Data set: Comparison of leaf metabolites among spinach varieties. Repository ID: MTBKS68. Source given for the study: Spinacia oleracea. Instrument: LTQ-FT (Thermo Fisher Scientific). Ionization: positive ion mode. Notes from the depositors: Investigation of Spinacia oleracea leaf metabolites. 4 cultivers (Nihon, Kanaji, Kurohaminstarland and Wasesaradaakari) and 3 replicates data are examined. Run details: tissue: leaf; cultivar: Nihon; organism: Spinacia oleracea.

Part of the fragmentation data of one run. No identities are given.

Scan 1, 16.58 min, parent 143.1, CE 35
Peak m/z           RelativeIntensity
125.1              1.00
97.3               0.08
122.0              0.07
122.7              0.07
133.9              0.07
102.2              0.06
115.2              0.03

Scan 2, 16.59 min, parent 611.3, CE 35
Peak m/z           RelativeIntensity
450.2              1.00
399.2              0.85
449.2              0.61
398.2              0.59
397.2              0.45
579.1              0.41
448.2              0.17
195.0              0.17
438.2              0.13
367.2              0.12
437.2              0.11
366.1              0.10
196.2              0.09
236.3              0.09
370.1              0.08
593.2              0.08
368.3              0.08
369.2              0.07

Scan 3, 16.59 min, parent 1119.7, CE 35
Peak m/z           RelativeIntensity
830.0              1.00
898.4              0.77
951.4              0.58
846.1              0.49
855.0              0.38
635.7              0.32
658.2              0.22

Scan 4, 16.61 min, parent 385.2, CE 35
Peak m/z           RelativeIntensity
223.2              1.00
367.1              0.27
349.1              0.27
205.3              0.13
289.2              0.10
183.2              0.08
331.1              0.08
165.1              0.06
145.2              0.06
307.2              0.05
137.3              0.05
241.1              0.04
187.1              0.03
271.0              0.03

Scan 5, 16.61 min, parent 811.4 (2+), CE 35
Peak m/z           RelativeIntensity
736.7              1.00
680.2              0.58
737.5              0.32
788.5              0.25
1165.5             0.19
680.9              0.15
666.2              0.14
722.9              0.12
1066.4             0.09
1164.4             0.08
1222.6             0.08
793.6              0.08
1166.6             0.07
728.4              0.05
1221.6             0.05
1065.3             0.04
722.3              0.04
727.7              0.04

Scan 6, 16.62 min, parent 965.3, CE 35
Peak m/z           RelativeIntensity
822.7              1.00
332.9              0.76
947.2              0.65
673.6              0.57
803.5              0.55
938.0              0.41

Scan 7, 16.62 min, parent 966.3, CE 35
Peak m/z           RelativeIntensity
943.0              1.00
944.8              0.27
729.9              0.23
794.4              0.18
622.3              0.10
642.1              0.09
852.6              0.08
727.1              0.07
880.6              0.06
953.2              0.06
722.2              0.04
948.4              0.04

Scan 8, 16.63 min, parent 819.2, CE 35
Peak m/z           RelativeIntensity
333.1              1.00
787.0              0.49
494.9              0.39
786.3              0.37
778.0              0.34
736.2              0.32
737.1              0.29
656.8              0.26
679.6              0.24
680.4              0.21
801.5              0.19
318.0              0.14
744.4              0.12
666.1              0.11
472.2              0.08
722.6              0.07
809.9              0.07
800.7              0.06

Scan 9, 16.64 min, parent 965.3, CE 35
Peak m/z           RelativeIntensity
759.0              1.00
486.0              0.73
454.4              0.29

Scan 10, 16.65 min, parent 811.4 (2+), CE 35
Peak m/z           RelativeIntensity
737.0              1.00
680.2              0.57
788.4              0.22
1165.5             0.19
666.2              0.16
736.4              0.16
722.6              0.12
681.0              0.11
1222.5             0.10
728.1              0.09
1066.4             0.09
1164.5             0.08
1166.5             0.06
793.3              0.06
1221.5             0.05
794.0              0.05
1065.5             0.04
667.0              0.03

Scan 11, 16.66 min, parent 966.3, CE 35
Peak m/z           RelativeIntensity
879.7              1.00
943.6              0.55
948.3              0.46
934.4              0.42
347.2              0.27
852.8              0.23
622.3              0.10
739.6              0.10
336.3              0.09

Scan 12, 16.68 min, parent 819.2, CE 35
Peak m/z           RelativeIntensity
333.1              1.00
786.6              0.56
680.0              0.39
778.0              0.38
495.0              0.32
736.3              0.24
737.0              0.21
656.9              0.20
318.2              0.14
801.2              0.10
787.5              0.09
802.1              0.06
680.9              0.06
665.7              0.06
666.4              0.05
745.1              0.04
795.8              0.04
808.3              0.04

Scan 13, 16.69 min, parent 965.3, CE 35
Peak m/z           RelativeIntensity
801.8              1.00
771.1              0.57
921.6              0.43
371.8              0.34

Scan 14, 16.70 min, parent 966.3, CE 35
Peak m/z           RelativeIntensity
954.0              1.00
944.5              0.47
945.2              0.41
483.1              0.26
553.7              0.22
934.5              0.21
852.7              0.20
948.6              0.18
727.4              0.14
507.1              0.13
435.0              0.13
641.2              0.10
681.4              0.04
623.3              0.04

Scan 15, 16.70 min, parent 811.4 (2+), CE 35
Peak m/z           RelativeIntensity
736.8              1.00
680.2              0.53
737.4              0.26
788.6              0.25
1165.5             0.15
722.8              0.13
666.2              0.12
793.6              0.12
680.9              0.11
1066.5             0.09
1222.5             0.08
1164.4             0.07
1166.5             0.06
727.8              0.04
723.5              0.04
1221.6             0.04
738.0              0.04
1065.4             0.03

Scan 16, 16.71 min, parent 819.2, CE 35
Peak m/z           RelativeIntensity
333.1              1.00
786.6              0.99
736.5              0.85
680.1              0.62
778.0              0.52
495.0              0.44
656.9              0.31
787.5              0.24
744.3              0.17
801.2              0.16
737.5              0.15
722.5              0.15
665.8              0.13
318.1              0.11
745.3              0.10
779.0              0.09
687.7              0.09
666.5              0.08

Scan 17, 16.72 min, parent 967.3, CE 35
Peak m/z           RelativeIntensity
947.5              1.00
443.0              0.48
540.0              0.39
949.0              0.34
920.3              0.21
575.1              0.20
413.3              0.19
297.4              0.16
323.3              0.15
799.2              0.08
592.3              0.06
907.3              0.05
707.7              0.04

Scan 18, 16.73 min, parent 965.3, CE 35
Peak m/z           RelativeIntensity
947.0              1.00
648.4              0.49
929.1              0.23
784.8              0.21
456.5              0.19
803.1              0.18
479.4              0.12
826.6              0.06

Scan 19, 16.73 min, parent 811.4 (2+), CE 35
Peak m/z           RelativeIntensity
737.0              1.00
680.2              0.47
788.3              0.17
1165.5             0.17
736.3              0.15
680.9              0.14
722.7              0.13
793.7              0.13
666.3              0.12
1066.4             0.07
1164.6             0.07
1222.5             0.07
789.0              0.07
1166.4             0.07
737.8              0.05
723.4              0.05
728.1              0.05
1221.7             0.04

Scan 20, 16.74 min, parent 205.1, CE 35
Peak m/z           RelativeIntensity
188.2              1.00

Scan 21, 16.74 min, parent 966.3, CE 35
Peak m/z           RelativeIntensity
924.5              1.00
946.5              0.36
654.4              0.29
781.0              0.23
818.6              0.22
446.6              0.17
936.6              0.06

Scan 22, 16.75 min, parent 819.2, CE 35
Peak m/z           RelativeIntensity
786.6              1.00
778.2              0.67
736.5              0.57
680.5              0.37
679.8              0.31
333.2              0.30
737.4              0.24
801.2              0.23
787.5              0.18
666.1              0.17
809.6              0.16
744.4              0.15
495.1              0.13
688.1              0.13
472.1              0.11
779.0              0.11
657.1              0.10
723.0              0.09

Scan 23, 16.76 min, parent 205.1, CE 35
Peak m/z           RelativeIntensity
188.1              1.00

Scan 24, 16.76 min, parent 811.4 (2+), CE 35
Peak m/z           RelativeIntensity
736.9              1.00
680.4              0.56
788.5              0.20
1165.5             0.17
666.2              0.14
793.7              0.10
722.8              0.09
738.0              0.07
1164.5             0.07
1222.5             0.06
1166.5             0.06
1066.5             0.06
1065.4             0.05
728.0              0.05
723.4              0.04
1221.7             0.03
1223.5             0.03
995.4              0.03

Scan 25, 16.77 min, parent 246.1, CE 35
Peak m/z           RelativeIntensity
204.1              1.00
228.2              0.74
171.2              0.63
200.1              0.50
237.0              0.30
217.5              0.23
218.2              0.21
229.1              0.21
216.1              0.19
182.2              0.19
142.1              0.15
209.2              0.13
184.1              0.12
237.8              0.12
170.4              0.11
166.5              0.11
147.2              0.11
224.3              0.10

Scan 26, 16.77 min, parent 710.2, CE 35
Peak m/z           RelativeIntensity
353.0              1.00
590.1              0.14
260.2              0.08
358.1              0.06
273.2              0.03

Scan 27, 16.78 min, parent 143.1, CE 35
Peak m/z           RelativeIntensity
125.1              1.00
122.3              0.18
97.2               0.06
131.2              0.06
134.3              0.05
102.1              0.04
115.2              0.04

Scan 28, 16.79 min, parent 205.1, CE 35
Peak m/z           RelativeIntensity
188.2              1.00

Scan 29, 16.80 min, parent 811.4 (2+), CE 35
Peak m/z           RelativeIntensity
736.9              1.00
680.4              0.69
1165.5             0.20
736.3              0.17
788.3              0.17
722.8              0.14
666.1              0.13
793.6              0.12
1222.5             0.10
1164.6             0.09
789.0              0.08
1066.5             0.07
728.0              0.06
1166.4             0.06
666.9              0.06
723.4              0.05
1065.5             0.05
737.9              0.04

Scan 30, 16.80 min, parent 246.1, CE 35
Peak m/z           RelativeIntensity
203.9              1.00
171.0              0.67
217.6              0.59
228.2              0.50
200.0              0.37
224.4              0.36
209.2              0.31
177.1              0.22
180.3              0.22
202.2              0.22
237.2              0.21
216.2              0.15
136.2              0.14
229.2              0.13
236.6              0.13
170.2              0.12
187.5              0.11
174.0              0.11

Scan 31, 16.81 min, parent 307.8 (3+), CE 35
Peak m/z           RelativeIntensity
411.8              1.00
425.8              0.10
298.6              0.07
397.9              0.04
347.3              0.04

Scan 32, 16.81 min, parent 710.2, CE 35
Peak m/z           RelativeIntensity
353.2              1.00
590.1              0.18
358.1              0.10
534.2              0.10
352.6              0.07
334.9              0.04
260.1              0.03
691.9              0.03

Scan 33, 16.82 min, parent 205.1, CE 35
Peak m/z           RelativeIntensity
188.1              1.00

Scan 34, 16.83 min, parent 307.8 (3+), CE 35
Peak m/z           RelativeIntensity
411.9              1.00
425.7              0.07
298.7              0.05
397.9              0.04
426.3              0.03

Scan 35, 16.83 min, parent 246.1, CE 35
Peak m/z           RelativeIntensity
204.1              1.00
228.0              0.42
218.2              0.39
236.9              0.24
179.6              0.22
166.8              0.20
205.3              0.16
210.5              0.15
196.4              0.14
200.2              0.14
221.7              0.14
211.3              0.13
201.1              0.13
214.1              0.13
186.0              0.12
176.3              0.11
224.1              0.11
131.5              0.10

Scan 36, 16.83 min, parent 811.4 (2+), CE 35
Peak m/z           RelativeIntensity
736.9              1.00
680.2              0.46
788.5              0.17
1165.5             0.15
722.9              0.14
681.0              0.14
666.2              0.11
1066.4             0.10
1222.6             0.08
793.6              0.07
1166.4             0.06
1164.5             0.05
666.9              0.05
728.5              0.04
737.9              0.04
802.1              0.04

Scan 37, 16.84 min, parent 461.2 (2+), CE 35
Peak m/z           RelativeIntensity
447.4              1.00
438.3              0.74
425.4              0.33
424.4              0.26
452.4              0.17
429.8              0.09
417.1              0.04
453.2              0.04

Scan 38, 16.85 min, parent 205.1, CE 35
Peak m/z           RelativeIntensity
188.1              1.00

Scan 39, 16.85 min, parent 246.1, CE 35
Peak m/z           RelativeIntensity
204.1              1.00
228.1              0.91
171.0              0.54
200.2              0.44
216.7              0.32
218.2              0.30
210.3              0.28
237.8              0.26
229.2              0.22
189.8              0.21
201.1              0.20
180.2              0.19
186.2              0.19
100.2              0.19
187.1              0.17
224.3              0.15
231.2              0.14
220.6              0.14

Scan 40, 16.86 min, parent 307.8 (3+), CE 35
Peak m/z           RelativeIntensity
411.8              1.00
298.6              0.07
425.7              0.06
426.3              0.03

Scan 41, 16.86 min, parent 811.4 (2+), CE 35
Peak m/z           RelativeIntensity
736.9              1.00
680.3              0.57
1165.5             0.19
788.5              0.16
666.3              0.14
722.8              0.12
793.6              0.09
1164.5             0.07
1222.6             0.06
1066.6             0.05
728.0              0.05
723.5              0.05
1166.6             0.05
681.4              0.04
737.9              0.04
1065.6             0.04
995.4              0.04
1067.5             0.03

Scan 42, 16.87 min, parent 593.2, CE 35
Peak m/z           RelativeIntensity
205.1              1.00
188.2              0.52
381.2              0.10
395.3              0.03

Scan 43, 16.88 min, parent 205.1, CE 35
Peak m/z           RelativeIntensity
188.1              1.00

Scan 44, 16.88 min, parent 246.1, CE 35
Peak m/z           RelativeIntensity
228.2              1.00
204.1              0.58
200.2              0.30
216.0              0.23
171.1              0.21
229.2              0.20
218.2              0.19
237.4              0.16
205.1              0.14
180.2              0.12
170.0              0.12
186.1              0.11
201.2              0.09
210.3              0.08
202.2              0.08
162.2              0.08
159.3              0.06
217.5              0.05

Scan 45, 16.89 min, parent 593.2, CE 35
Peak m/z           RelativeIntensity
205.1              1.00
188.1              0.54
381.4              0.04

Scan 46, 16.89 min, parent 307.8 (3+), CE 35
Peak m/z           RelativeIntensity
411.8              1.00
425.8              0.11
298.6              0.06
397.8              0.04
347.4              0.03

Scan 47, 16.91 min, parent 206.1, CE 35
Peak m/z           RelativeIntensity
189.2              1.00
188.3              0.11

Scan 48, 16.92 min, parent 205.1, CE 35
Peak m/z           RelativeIntensity
188.1              1.00

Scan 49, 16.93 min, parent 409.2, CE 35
Peak m/z           RelativeIntensity
205.1              1.00
188.1              0.34
146.2              0.04

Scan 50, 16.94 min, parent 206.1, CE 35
Peak m/z           RelativeIntensity
189.1              1.00
188.3              0.12

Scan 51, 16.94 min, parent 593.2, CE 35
Peak m/z           RelativeIntensity
205.1              1.00
188.2              0.45
389.2              0.04

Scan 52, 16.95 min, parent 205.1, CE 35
Peak m/z           RelativeIntensity
188.1              1.00

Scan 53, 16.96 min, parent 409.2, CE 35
Peak m/z           RelativeIntensity
205.1              1.00
188.1              0.37

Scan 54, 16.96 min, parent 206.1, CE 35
Peak m/z           RelativeIntensity
189.1              1.00
188.3              0.11

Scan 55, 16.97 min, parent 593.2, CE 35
Peak m/z           RelativeIntensity
205.1              1.00
188.1              0.45
381.4              0.03

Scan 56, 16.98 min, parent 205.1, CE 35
Peak m/z           RelativeIntensity
188.1              1.00

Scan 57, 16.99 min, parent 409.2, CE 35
Peak m/z           RelativeIntensity
205.2              1.00
188.2              0.34
146.1              0.03

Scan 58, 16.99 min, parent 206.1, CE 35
Peak m/z           RelativeIntensity
189.1              1.00
188.2              0.14

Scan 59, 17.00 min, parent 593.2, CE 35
Peak m/z           RelativeIntensity
205.2              1.00
188.2              0.51
381.2              0.04
574.9              0.04

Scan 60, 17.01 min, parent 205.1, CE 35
Peak m/z           RelativeIntensity
188.1              1.00

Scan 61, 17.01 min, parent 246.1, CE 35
Peak m/z           RelativeIntensity
228.4              1.00
204.1              0.94
200.2              0.64
237.4              0.63
229.2              0.47
218.2              0.43
208.6              0.34
209.6              0.33
203.5              0.32
143.5              0.31
174.6              0.28
171.2              0.27
189.9              0.25
223.2              0.24
180.0              0.23
210.5              0.22
187.2              0.22
214.8              0.21

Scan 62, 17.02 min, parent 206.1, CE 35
Peak m/z           RelativeIntensity
189.2              1.00
188.3              0.10

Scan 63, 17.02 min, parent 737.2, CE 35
Peak m/z           RelativeIntensity
605.3              1.00
543.2              0.74
723.8              0.50
714.4              0.47
680.1              0.45
493.3              0.43
683.1              0.43
681.0              0.39
716.0              0.36
719.4              0.33
575.1              0.33
470.7              0.26
559.9              0.21
571.4              0.19
647.5              0.17
573.0              0.16
607.9              0.13
399.2              0.13

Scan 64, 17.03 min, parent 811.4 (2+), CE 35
Peak m/z           RelativeIntensity
736.7              1.00
680.2              0.62
737.4              0.44
788.4              0.24
1165.5             0.22
722.9              0.19
681.0              0.13
666.6              0.12
794.0              0.11
1164.5             0.10
793.3              0.09
1066.6             0.09
665.9              0.08
1166.5             0.06
1222.5             0.06
1221.6             0.05
728.4              0.05
727.7              0.05

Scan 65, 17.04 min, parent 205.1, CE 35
Peak m/z           RelativeIntensity
188.1              1.00

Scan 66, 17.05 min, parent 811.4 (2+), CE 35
Peak m/z           RelativeIntensity
736.8              1.00
680.2              0.65
737.5              0.36
1165.5             0.24
788.5              0.23
680.9              0.21
666.2              0.15
1164.5             0.12
723.1              0.12
728.0              0.09
793.9              0.08
1222.6             0.08
1066.4             0.07
1166.5             0.06
722.5              0.05
1065.3             0.05
793.1              0.04
995.4              0.04

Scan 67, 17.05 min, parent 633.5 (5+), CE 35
Peak m/z           RelativeIntensity
717.9              1.00
746.6              0.90
597.4              0.60
621.0              0.36
745.5              0.18
610.7              0.15
599.5              0.14
607.1              0.14
742.3              0.13
713.5              0.12
623.3              0.12
615.7              0.11
596.4              0.10
749.3              0.09
619.5              0.09
593.7              0.08
720.6              0.08
741.3              0.08

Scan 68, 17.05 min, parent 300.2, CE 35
Peak m/z           RelativeIntensity
283.2              1.00

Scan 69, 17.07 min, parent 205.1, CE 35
Peak m/z           RelativeIntensity
188.1              1.00

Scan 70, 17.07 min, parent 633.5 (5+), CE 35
Peak m/z           RelativeIntensity
746.5              1.00
717.9              0.94
597.4              0.40
713.4              0.17
742.2              0.17
610.7              0.16
621.0              0.16
596.8              0.16
622.8              0.14
738.8              0.14
619.5              0.12
606.9              0.11
763.2              0.11
749.3              0.10
593.8              0.09
745.4              0.09
769.9              0.09
719.0              0.08

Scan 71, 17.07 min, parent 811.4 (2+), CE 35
Peak m/z           RelativeIntensity
736.7              1.00
680.2              0.54
737.5              0.35
788.5              0.27
1165.5             0.21
666.4              0.17
722.9              0.17
680.8              0.15
1164.5             0.10
1222.6             0.09
1066.4             0.09
794.0              0.07
1166.5             0.06
1065.5             0.05
727.8              0.05
793.3              0.04
671.6              0.04
995.4              0.03

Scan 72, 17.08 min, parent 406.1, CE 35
Peak m/z           RelativeIntensity
353.0              1.00
249.2              0.84
207.1              0.69
189.2              0.31
165.3              0.30
231.1              0.24
335.0              0.17
266.1              0.12
248.1              0.12
317.0              0.07
388.7              0.06
133.3              0.04

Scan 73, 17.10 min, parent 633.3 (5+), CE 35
Peak m/z           RelativeIntensity
717.9              1.00
746.6              0.81
746.0              0.42
597.4              0.41
621.0              0.25
593.9              0.15
622.9              0.14
741.9              0.14
713.6              0.13
749.1              0.11
730.6              0.11
617.6              0.11
607.2              0.10
610.7              0.09
596.4              0.08
734.2              0.08
737.7              0.08
720.9              0.08

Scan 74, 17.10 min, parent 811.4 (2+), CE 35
Peak m/z           RelativeIntensity
736.7              1.00
680.2              0.49
737.4              0.17
788.2              0.15
1165.5             0.14
1164.5             0.13
722.6              0.12
680.9              0.11
666.6              0.09
1222.6             0.06
665.8              0.06
789.0              0.06
1065.5             0.05
794.0              0.05
1066.5             0.05
728.5              0.05
793.2              0.05
1221.5             0.04
